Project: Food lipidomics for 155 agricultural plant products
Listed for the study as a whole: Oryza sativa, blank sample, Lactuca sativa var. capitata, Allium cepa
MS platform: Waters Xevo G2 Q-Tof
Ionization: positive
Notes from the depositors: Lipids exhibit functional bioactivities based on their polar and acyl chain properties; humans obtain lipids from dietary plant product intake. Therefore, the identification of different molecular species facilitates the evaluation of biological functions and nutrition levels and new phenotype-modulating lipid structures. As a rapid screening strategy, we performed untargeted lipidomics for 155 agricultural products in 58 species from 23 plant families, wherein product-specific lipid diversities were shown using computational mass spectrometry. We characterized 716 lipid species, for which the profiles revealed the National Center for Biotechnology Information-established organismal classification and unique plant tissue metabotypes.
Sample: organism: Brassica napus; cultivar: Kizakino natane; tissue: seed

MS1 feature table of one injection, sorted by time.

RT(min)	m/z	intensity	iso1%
11.87	433.3335	5.5e2	-
11.87	171.1316	4.9e2	-
11.87	1060.0019	4.8e2	-
11.87	207.9873	3.4e2	-
11.88	1045.9882	4.2e2	-
11.88	156.1369	3.5e2	-
11.88	1057.9808	1.5e3	-
11.88	900.7895	8.7e2	-
11.88	898.7939	6.5e2	-
11.88	485.4410	3.8e2	-
11.89	156.1075	6.7e2	-
11.89	450.3210	6.3e2	-
11.89	158.1522	4.7e2	-
11.89	401.2185	4.4e2	-
11.89	157.1345	3.7e2	-
11.89	267.1442	3.7e2	-
11.89	1031.9785	7.7e2	-
11.89	1022.9043	5.8e2	-
11.89	450.3505	4.9e2	-
11.89	384.3426	4.9e2	-
11.89	123.9291	4.0e2	-
11.89	478.3549	3.5e2	-
11.91	156.1166	5.8e2	-
11.91	1058.9590	6.0e2	-
11.91	117.0924	5.8e2	-
11.91	808.7118	3.5e2	-
11.91	328.2768	3.4e2	-
11.92	279.1585	1.3e3	-
11.92	902.8175	8.5e2	-
11.92	371.3170	8.4e2	-
11.92	416.3770	3.9e2	-
11.92	794.7431	3.6e2	-
11.92	182.1909	6.5e2	-
11.92	327.0829	4.1e2	-
11.92	130.0503	3.5e2	-
11.92	822.7630	5.7e2	-
11.93	1032.9705	6.6e2	-
11.93	139.0447	4.2e2	-
11.93	1196.1269	7.3e2	-
11.93	167.0341	7.3e2	-
11.93	328.2560	4.5e2	-
11.93	405.2685	4.0e2	-
11.93	405.2998	3.7e2	-
11.94	449.3347	1.0e3	47
11.94	171.1352	9.6e2	-
11.94	195.1272	5.3e2	-
11.94	164.9598	5.0e2	-
11.94	901.8163	3.6e2	-
11.94	111.0982	9.0e2	-
11.94	207.1563	7.5e2	-
11.94	312.3506	5.4e2	-
11.94	433.3206	4.6e2	-
11.94	519.3060	3.7e2	-
11.94	275.1569	3.4e2	-
11.95	1195.1157	1.3e3	-
11.95	848.7515	4.5e2	-
11.95	418.2523	3.8e2	-
11.95	371.3141	1.2e3	-
11.95	166.9557	5.0e2	-
11.96	171.1466	1.8e3	-
11.96	478.3690	5.6e2	-
11.96	400.3517	5.2e2	-
11.96	782.7156	4.2e2	-
11.96	1068.9880	4.2e2	-
11.97	193.1529	7.4e2	-
11.97	413.2678	6.7e2	-
11.97	808.7313	6.4e2	-
11.97	850.8026	4.0e2	-
11.97	477.3641	7.6e2	-
11.97	450.3562	4.5e2	-
11.97	1196.1269	1.2e3	57
11.97	195.1164	4.6e2	-
11.97	313.2678	4.4e2	-
11.98	100.0743	4.3e2	-
11.98	902.8119	9.4e2	-
11.98	193.1435	8.0e2	-
11.98	900.8019	6.8e2	60
11.98	876.7804	4.4e2	-
11.98	244.1925	3.6e2	-
11.98	850.7587	3.5e2	-
11.98	1069.9748	3.4e2	-
11.99	822.7527	7.9e2	-
11.99	824.7459	4.3e2	-
11.99	422.2828	3.4e2	-
11.99	195.1271	8.8e2	-
11.99	519.2952	6.0e2	30
11.99	172.1505	4.8e2	-
11.99	517.2950	4.4e2	-
11.99	163.1331	3.8e2	-
12.00	1017.9702	1.1e3	-
12.00	485.4335	5.4e2	-
12.00	372.3143	5.3e2	-
12.00	450.3416	4.1e2	-
12.00	309.2267	8.0e2	-
12.00	820.7414	4.0e2	-
12.00	1195.1167	9.7e2	-
12.00	198.1569	6.4e2	-
12.00	904.8179	6.4e2	-
12.00	157.1290	6.2e2	-
12.00	874.7841	5.0e2	-
